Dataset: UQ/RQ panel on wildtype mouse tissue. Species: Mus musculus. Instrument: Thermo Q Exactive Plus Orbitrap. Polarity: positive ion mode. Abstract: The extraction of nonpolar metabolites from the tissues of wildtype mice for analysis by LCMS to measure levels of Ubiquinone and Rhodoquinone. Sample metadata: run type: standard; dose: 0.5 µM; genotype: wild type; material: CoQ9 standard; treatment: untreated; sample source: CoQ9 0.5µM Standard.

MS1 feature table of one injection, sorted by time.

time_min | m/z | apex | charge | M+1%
1.04 | 812.517 | 2.4e4 | - | -
1.06 | 678.480 | 3.1e4 | - | -
1.07 | 634.453 | 3.7e4 | 1 | 41
1.09 | 601.517 | 1.9e4 | - | -
1.09 | 600.468 | 3.1e4 | - | -
1.10 | 810.600 | 1.6e4 | 1 | 55
1.11 | 607.459 | 1.7e4 | 2 | 72
1.14 | 713.449 | 3.5e4 | - | -
1.14 | 857.758 | 2.5e4 | - | -
1.14 | 817.471 | 2.4e4 | - | -
1.14 | 757.469 | 1.8e4 | - | -
1.14 | 855.743 | 1.6e4 | - | -
1.15 | 812.516 | 2.4e4 | - | -
1.15 | 685.392 | 3.3e4 | - | -
1.16 | 909.541 | 2.1e4 | - | -
1.18 | 636.474 | 1.9e4 | 2 | 57
1.26 | 787.594 | 2.6e4 | - | -
1.26 | 812.516 | 2.6e4 | - | -
1.26 | 773.443 | 1.7e4 | - | -
1.26 | 906.602 | 1.7e4 | 1 | 39
1.27 | 669.420 | 1.5e4 | - | -
1.28 | 702.413 | 2.1e4 | - | -
1.28 | 685.392 | 3.1e4 | - | -
1.28 | 729.418 | 2.2e4 | 1 | 47
1.29 | 625.393 | 2.1e4 | 1 | 34
1.29 | 810.602 | 1.7e4 | - | -
1.42 | 672.527 | 2.0e4 | - | -
1.45 | 685.391 | 2.3e4 | - | -
1.47 | 812.516 | 2.5e4 | 1 | 49
1.55 | 812.542 | 2.1e4 | - | -
1.58 | 648.464 | 2.1e4 | - | -
1.67 | 625.394 | 3.8e4 | 1 | 35
1.67 | 773.446 | 3.6e4 | - | -
1.67 | 669.420 | 2.9e4 | 1 | 38
1.67 | 857.761 | 2.9e4 | 1 | 64
1.67 | 855.741 | 2.8e4 | 1 | 41
1.67 | 686.409 | 2.3e4 | - | -
1.67 | 713.444 | 2.3e4 | - | -
1.67 | 881.757 | 2.3e4 | - | -
1.67 | 883.775 | 2.1e4 | - | -
1.67 | 817.469 | 2.1e4 | 1 | 36
1.67 | 872.772 | 1.9e4 | - | -
1.67 | 874.790 | 1.8e4 | - | -
1.67 | 757.468 | 1.6e4 | - | -
1.68 | 812.518 | 3.0e4 | 1 | 50
1.77 | 837.544 | 1.6e4 | 1 | 54
1.78 | 906.603 | 1.9e4 | - | -
1.81 | 685.391 | 2.6e4 | - | -
1.81 | 729.419 | 2.0e4 | 1 | 38
1.81 | 669.420 | 1.6e4 | 1 | 42
1.82 | 625.394 | 2.0e4 | 1 | 34
1.82 | 817.469 | 1.6e4 | - | -
1.92 | 812.515 | 2.3e4 | - | -
1.93 | 685.402 | 1.7e4 | 1 | 43
1.94 | 685.391 | 1.8e4 | - | -
1.94 | 601.523 | 3.1e4 | - | -
1.95 | 604.536 | 1.6e4 | - | -
1.96 | 810.602 | 1.7e4 | - | -
2.00 | 787.594 | 2.5e4 | - | -
2.01 | 685.393 | 2.5e4 | - | -
2.01 | 702.413 | 2.2e4 | 1 | 38
2.01 | 729.420 | 2.1e4 | - | -
2.01 | 625.393 | 1.8e4 | - | -
2.02 | 641.367 | 3.0e4 | - | -
2.03 | 814.645 | 2.9e4 | - | -
2.11 | 812.540 | 2.1e4 | - | -
2.16 | 685.392 | 2.7e4 | - | -
2.16 | 669.419 | 1.6e4 | - | -
2.16 | 702.413 | 2.2e4 | - | -
2.16 | 729.419 | 2.0e4 | - | -
2.17 | 641.367 | 3.4e4 | 1 | 37
2.17 | 625.394 | 2.0e4 | - | -
2.17 | 906.604 | 1.7e4 | - | -
2.18 | 810.601 | 1.7e4 | - | -
2.23 | 648.465 | 2.6e4 | - | -
2.27 | 812.518 | 2.3e4 | - | -
2.30 | 685.403 | 1.7e4 | - | -
2.34 | 709.512 | 2.2e4 | - | -
2.35 | 787.594 | 2.1e4 | - | -
2.36 | 625.393 | 1.7e4 | 1 | 37
2.37 | 729.418 | 1.8e4 | - | -
2.37 | 702.414 | 1.7e4 | 1 | 50
2.44 | 812.516 | 2.9e4 | - | -
2.51 | 685.390 | 1.6e4 | - | -
2.54 | 773.447 | 3.8e4 | 1 | 43
2.54 | 857.759 | 3.2e4 | - | -
2.54 | 713.445 | 2.9e4 | - | -
2.54 | 817.474 | 2.6e4 | - | -
2.54 | 855.741 | 2.6e4 | 1 | 42
2.54 | 881.759 | 2.5e4 | - | -
2.54 | 874.793 | 2.2e4 | - | -
2.54 | 621.426 | 2.0e4 | - | -
2.54 | 872.766 | 1.6e4 | - | -
2.57 | 909.544 | 1.9e4 | - | -
2.57 | 702.414 | 2.2e4 | 1 | 38
2.59 | 787.593 | 2.1e4 | - | -
2.63 | 685.392 | 2.0e4 | - | -
2.79 | 685.394 | 3.6e4 | - | -
2.80 | 729.418 | 2.2e4 | - | -
2.80 | 669.420 | 1.8e4 | - | -
2.80 | 812.517 | 2.7e4 | 1 | 62
2.80 | 787.610 | 1.9e4 | - | -
2.81 | 641.367 | 3.5e4 | 1 | 38
2.81 | 625.393 | 1.7e4 | - | -
2.83 | 702.413 | 2.1e4 | 1 | 45
2.84 | 787.593 | 2.1e4 | - | -
2.95 | 685.393 | 2.7e4 | - | -
2.95 | 641.366 | 3.4e4 | - | -
2.95 | 729.418 | 2.1e4 | 1 | 42
2.95 | 625.393 | 1.7e4 | 1 | 39
3.13 | 702.415 | 2.1e4 | 1 | 43
3.30 | 812.517 | 2.3e4 | 1 | 49
3.43 | 681.486 | 1.6e4 | - | -
3.47 | 685.393 | 2.5e4 | - | -
3.58 | 625.393 | 3.7e4 | 1 | 27
3.58 | 669.419 | 3.1e4 | 1 | 41
3.58 | 829.730 | 2.1e4 | - | -
3.58 | 713.447 | 2.1e4 | - | -
3.58 | 817.469 | 2.1e4 | - | -
3.87 | 709.512 | 1.9e4 | - | -
3.91 | 686.418 | 2.4e4 | - | -
3.91 | 906.607 | 1.6e4 | 1 | 43
3.92 | 808.589 | 2.0e4 | - | -
3.92 | 889.574 | 1.7e4 | - | -
3.93 | 703.413 | 1.8e4 | - | -
3.98 | 837.541 | 2.1e4 | - | -
3.99 | 677.491 | 1.7e4 | - | -
4.00 | 762.605 | 2.7e4 | - | -
4.02 | 806.573 | 2.3e4 | - | -
4.02 | 605.541 | 1.6e4 | - | -
4.03 | 610.627 | 3.3e4 | - | -
4.03 | 834.605 | 1.9e4 | - | -
4.03 | 780.573 | 1.7e4 | 2 | 54
4.04 | 782.572 | 3.0e4 | - | -
4.05 | 602.529 | 1.9e4 | - | -
4.06 | 784.587 | 3.4e4 | - | -
4.06 | 734.573 | 2.8e4 | - | -
4.06 | 604.525 | 2.4e4 | - | -
4.06 | 721.298 | 2.0e4 | 1 | 31
4.06 | 767.548 | 1.9e4 | - | -
4.06 | 735.314 | 1.8e4 | 1 | 37
4.06 | 768.552 | 1.6e4 | - | -
4.07 | 757.454 | 2.7e4 | - | -
4.07 | 727.461 | 2.0e4 | - | -
4.07 | 790.633 | 1.6e4 | - | -
4.08 | 723.508 | 2.9e4 | - | -
4.08 | 605.401 | 2.7e4 | - | -
4.08 | 854.216 | 2.7e4 | 1 | 86
4.08 | 833.442 | 2.4e4 | 1 | 55
4.09 | 635.461 | 3.7e4 | - | -
4.09 | 611.175 | 3.5e4 | - | -
4.09 | 809.608 | 2.7e4 | - | -
4.09 | 840.553 | 2.1e4 | - | -
4.09 | 731.568 | 2.0e4 | - | -
4.09 | 861.485 | 2.0e4 | - | -
4.09 | 857.775 | 1.7e4 | - | -
4.09 | 794.590 | 1.7e4 | - | -
4.10 | 753.634 | 3.6e4 | - | -
4.10 | 670.424 | 2.9e4 | - | -
4.10 | 602.522 | 2.7e4 | - | -
4.10 | 754.655 | 2.1e4 | - | -
4.11 | 840.527 | 3.1e4 | - | -
4.11 | 631.486 | 2.2e4 | - | -
4.11 | 742.570 | 1.8e4 | - | -
4.12 | 780.566 | 3.0e4 | - | -
4.12 | 662.445 | 2.3e4 | - | -
4.12 | 638.654 | 2.0e4 | - | -
4.12 | 767.536 | 1.8e4 | - | -
4.12 | 631.626 | 1.6e4 | - | -
4.13 | 730.420 | 3.5e4 | - | -
4.13 | 604.621 | 3.2e4 | - | -
4.13 | 906.542 | 2.9e4 | 1 | 44
4.13 | 774.446 | 2.8e4 | - | -
4.13 | 600.606 | 2.8e4 | - | -
4.13 | 935.734 | 2.7e4 | - | -
4.13 | 871.752 | 2.7e4 | - | -
4.13 | 666.451 | 2.6e4 | - | -
4.13 | 631.637 | 2.6e4 | - | -
4.13 | 838.634 | 2.5e4 | - | -
4.13 | 657.513 | 2.5e4 | - | -
4.13 | 900.788 | 2.4e4 | 1 | 52
4.13 | 873.778 | 2.1e4 | - | -
4.13 | 643.358 | 2.0e4 | - | -
4.13 | 771.592 | 2.0e4 | - | -
4.13 | 790.604 | 2.0e4 | - | -
4.13 | 703.542 | 1.9e4 | - | -
4.13 | 743.427 | 1.9e4 | - | -
4.13 | 617.512 | 1.8e4 | - | -
4.13 | 933.701 | 1.8e4 | - | -
4.13 | 719.335 | 1.7e4 | - | -
4.13 | 749.534 | 1.7e4 | - | -
4.13 | 692.503 | 1.6e4 | - | -
4.14 | 665.004 | 2.4e4 | - | -
4.14 | 746.570 | 1.9e4 | - | -
4.16 | 629.495 | 3.5e4 | - | -
4.16 | 693.467 | 2.6e4 | - | -
4.16 | 602.462 | 2.6e4 | - | -
4.16 | 674.507 | 2.6e4 | - | -
4.16 | 659.523 | 2.6e4 | - | -
4.16 | 890.777 | 2.3e4 | - | -
4.16 | 704.522 | 2.2e4 | - | -
4.16 | 616.607 | 1.6e4 | - | -
4.17 | 766.518 | 3.7e4 | - | -
4.17 | 809.600 | 3.5e4 | - | -
4.17 | 796.521 | 3.5e4 | - | -
4.17 | 810.563 | 3.1e4 | - | -
4.17 | 832.631 | 2.7e4 | - | -
4.17 | 870.728 | 2.6e4 | - | -
4.17 | 618.417 | 2.1e4 | - | -
4.17 | 873.760 | 2.0e4 | - | -
4.17 | 861.474 | 2.0e4 | - | -
4.17 | 721.494 | 1.7e4 | - | -
4.17 | 624.548 | 1.6e4 | - | -
4.18 | 684.570 | 2.8e4 | - | -
4.18 | 928.230 | 2.6e4 | 1 | 81
4.18 | 878.496 | 2.2e4 | - | -
4.18 | 610.499 | 2.2e4 | - | -
4.18 | 802.605 | 1.8e4 | - | -
4.19 | 606.472 | 3.6e4 | - | -
4.19 | 751.563 | 3.5e4 | 2 | 73
4.19 | 619.963 | 3.3e4 | - | -
4.19 | 935.574 | 3.0e4 | - | -
4.19 | 640.550 | 2.7e4 | - | -
4.19 | 645.495 | 2.7e4 | - | -
4.19 | 654.530 | 2.6e4 | - | -
4.19 | 626.496 | 2.6e4 | - | -
4.19 | 660.491 | 2.6e4 | - | -
4.19 | 635.990 | 2.6e4 | - | -
4.19 | 714.552 | 2.5e4 | - | -
4.19 | 670.527 | 2.5e4 | - | -
4.19 | 608.470 | 2.3e4 | - | -
4.19 | 692.526 | 2.2e4 | - | -
4.19 | 710.492 | 2.0e4 | - | -
4.19 | 696.515 | 2.0e4 | - | -
4.19 | 839.126 | 1.9e4 | - | -
4.19 | 740.547 | 1.8e4 | - | -
4.19 | 712.577 | 1.7e4 | - | -
4.19 | 607.484 | 1.7e4 | - | -
4.19 | 636.503 | 1.6e4 | - | -
4.20 | 723.046 | 3.2e4 | - | -
4.20 | 693.544 | 3.1e4 | - | -
4.20 | 643.533 | 3.0e4 | - | -
4.20 | 852.604 | 2.2e4 | - | -
4.20 | 810.107 | 2.1e4 | - | -
4.20 | 801.492 | 1.9e4 | - | -
4.20 | 836.590 | 1.7e4 | - | -
4.20 | 768.604 | 1.7e4 | - | -
4.20 | 854.587 | 1.7e4 | - | -
4.21 | 715.551 | 2.2e4 | - | -
4.22 | 701.545 | 3.1e4 | - | -
4.22 | 830.623 | 2.7e4 | - | -
4.22 | 816.653 | 2.5e4 | - | -
4.22 | 860.657 | 2.1e4 | - | -
4.22 | 818.610 | 2.0e4 | - | -
4.22 | 916.678 | 1.6e4 | - | -
4.22 | 874.635 | 1.6e4 | - | -
4.22 | 792.571 | 1.6e4 | - | -
4.23 | 925.686 | 3.8e4 | 1 | 85
4.23 | 773.585 | 3.7e4 | - | -
4.23 | 787.588 | 3.5e4 | - | -
4.23 | 775.584 | 3.0e4 | - | -
4.23 | 776.586 | 2.9e4 | - | -
4.23 | 765.551 | 2.8e4 | - | -
4.23 | 863.644 | 2.8e4 | - | -
4.23 | 861.500 | 2.6e4 | - | -
4.23 | 949.701 | 2.6e4 | - | -
4.23 | 924.659 | 2.5e4 | - | -
4.23 | 967.694 | 2.3e4 | - | -
4.23 | 617.501 | 2.3e4 | - | -
4.23 | 767.524 | 2.1e4 | - | -
4.23 | 812.653 | 2.1e4 | - | -
4.23 | 741.572 | 2.0e4 | - | -
4.23 | 804.608 | 2.0e4 | - | -
4.23 | 637.393 | 1.8e4 | - | -
4.23 | 726.583 | 1.7e4 | - | -
4.24 | 874.800 | 3.7e4 | - | -
4.24 | 853.244 | 3.6e4 | - | -
4.24 | 914.766 | 3.6e4 | - | -
4.24 | 655.382 | 3.4e4 | - | -
4.24 | 758.589 | 3.3e4 | - | -
4.24 | 888.760 | 3.1e4 | - | -
4.24 | 694.029 | 3.1e4 | - | -
4.24 | 689.524 | 2.8e4 | - | -
4.24 | 683.428 | 2.7e4 | - | -
4.24 | 705.497 | 2.7e4 | - | -
4.24 | 604.609 | 2.6e4 | - | -
4.24 | 729.547 | 2.5e4 | - | -
4.24 | 953.714 | 2.4e4 | - | -
4.24 | 721.480 | 2.3e4 | - | -
4.24 | 842.679 | 2.3e4 | - | -
4.24 | 755.573 | 2.3e4 | - | -
4.24 | 824.642 | 2.3e4 | - | -
4.24 | 797.627 | 1.9e4 | - | -
4.24 | 724.600 | 1.8e4 | - | -
4.24 | 833.606 | 1.7e4 | - | -
4.24 | 697.511 | 1.7e4 | - | -
4.24 | 710.591 | 1.6e4 | - | -
4.24 | 855.736 | 1.6e4 | - | -
4.24 | 738.618 | 1.6e4 | 1 | 64
4.24 | 750.546 | 1.6e4 | - | -
4.25 | 733.550 | 2.9e4 | - | -
4.25 | 742.576 | 2.7e4 | - | -
4.25 | 756.579 | 2.5e4 | - | -
4.26 | 929.683 | 3.2e4 | - | -
4.26 | 794.573 | 3.1e4 | 1 | 57
4.26 | 652.563 | 2.5e4 | - | -
4.26 | 956.746 | 2.5e4 | - | -
4.26 | 835.582 | 2.5e4 | - | -
4.26 | 614.797 | 2.2e4 | - | -
4.26 | 970.714 | 2.1e4 | - | -
4.26 | 633.990 | 2.0e4 | - | -
4.26 | 623.383 | 1.9e4 | - | -
4.26 | 714.450 | 1.6e4 | - | -
4.26 | 646.472 | 1.6e4 | - | -
4.27 | 771.617 | 3.7e4 | - | -
4.27 | 851.609 | 3.6e4 | - | -
4.27 | 879.286 | 3.6e4 | 1 | 54
4.27 | 840.676 | 3.4e4 | - | -
4.27 | 730.409 | 3.0e4 | - | -
4.27 | 728.592 | 3.0e4 | - | -
4.27 | 796.665 | 2.7e4 | - | -
4.27 | 645.518 | 2.3e4 | - | -
4.27 | 733.565 | 2.3e4 | 1 | 65
4.27 | 803.605 | 2.1e4 | - | -
4.27 | 969.698 | 2.0e4 | - | -
4.27 | 948.692 | 1.9e4 | - | -
4.27 | 825.574 | 1.9e4 | - | -
4.27 | 845.628 | 1.7e4 | - | -
4.27 | 651.552 | 1.6e4 | - | -
4.28 | 786.611 | 3.1e4 | - | -
4.28 | 640.538 | 2.5e4 | 1 | 44
4.28 | 819.599 | 2.4e4 | 1 | 82
4.28 | 857.666 | 2.0e4 | - | -
4.28 | 695.587 | 2.0e4 | - | -
4.28 | 848.628 | 1.7e4 | 1 | 87
4.29 | 772.617 | 3.6e4 | - | -
4.29 | 684.550 | 3.2e4 | - | -
4.29 | 766.535 | 3.1e4 | - | -
4.29 | 811.579 | 2.7e4 | - | -
4.29 | 983.545 | 2.6e4 | - | -
4.29 | 783.572 | 2.6e4 | - | -
4.29 | 714.434 | 2.4e4 | - | -
4.29 | 827.589 | 2.1e4 | - | -
4.29 | 729.552 | 2.1e4 | - | -
4.29 | 715.558 | 2.0e4 | - | -
4.29 | 879.747 | 2.0e4 | - | -
4.29 | 853.597 | 1.7e4 | - | -
4.29 | 846.627 | 1.7e4 | - | -
4.29 | 861.648 | 1.7e4 | - | -
4.29 | 901.668 | 1.6e4 | - | -
4.29 | 693.012 | 1.5e4 | - | -
4.30 | 652.553 | 3.1e4 | - | -
4.30 | 615.486 | 3.0e4 | - | -
4.30 | 630.782 | 2.3e4 | - | -
4.30 | 788.895 | 2.2e4 | - | -
4.30 | 946.727 | 2.1e4 | - | -
4.30 | 810.663 | 2.0e4 | - | -
4.30 | 754.633 | 2.0e4 | - | -
4.30 | 787.469 | 1.9e4 | - | -
4.30 | 751.054 | 1.7e4 | - | -
4.30 | 792.663 | 1.7e4 | - | -
4.31 | 947.679 | 2.2e4 | - | -
4.31 | 968.717 | 1.9e4 | - | -
4.32 | 703.416 | 3.5e4 | - | -
4.32 | 730.561 | 3.5e4 | - | -
4.32 | 710.478 | 3.0e4 | - | -
4.32 | 675.504 | 2.7e4 | - | -
4.32 | 694.597 | 2.7e4 | - | -
4.32 | 717.560 | 2.5e4 | - | -
4.32 | 954.739 | 2.5e4 | - | -
4.32 | 680.585 | 2.3e4 | - | -
4.32 | 738.637 | 2.3e4 | - | -
4.32 | 752.629 | 2.2e4 | - | -
4.32 | 956.730 | 2.1e4 | - | -
4.33 | 638.565 | 3.0e4 | 1 | 39
4.33 | 736.524 | 2.9e4 | - | -
4.33 | 712.452 | 2.8e4 | - | -
4.33 | 635.447 | 2.7e4 | - | -
4.33 | 700.559 | 2.5e4 | - | -
4.33 | 663.014 | 2.4e4 | - | -
4.33 | 746.546 | 2.2e4 | - | -
4.34 | 813.631 | 3.7e4 | - | -
4.34 | 649.428 | 3.6e4 | 1 | 45
4.34 | 887.706 | 3.5e4 | - | -
4.34 | 677.470 | 3.4e4 | - | -
4.34 | 926.252 | 3.4e4 | 1 | 87
4.34 | 839.666 | 3.3e4 | - | -
4.34 | 753.497 | 3.3e4 | - | -
4.34 | 761.573 | 3.2e4 | - | -
4.34 | 757.601 | 3.1e4 | - | -
4.34 | 693.455 | 3.1e4 | - | -
4.34 | 770.618 | 3.0e4 | - | -
4.34 | 721.055 | 3.0e4 | - | -
4.34 | 674.500 | 3.0e4 | - | -
4.34 | 801.619 | 2.8e4 | - | -
4.34 | 723.490 | 2.7e4 | - | -
4.34 | 774.443 | 2.6e4 | - | -
4.34 | 645.443 | 2.5e4 | - | -
4.34 | 800.604 | 2.3e4 | - | -
4.34 | 901.653 | 2.2e4 | - | -
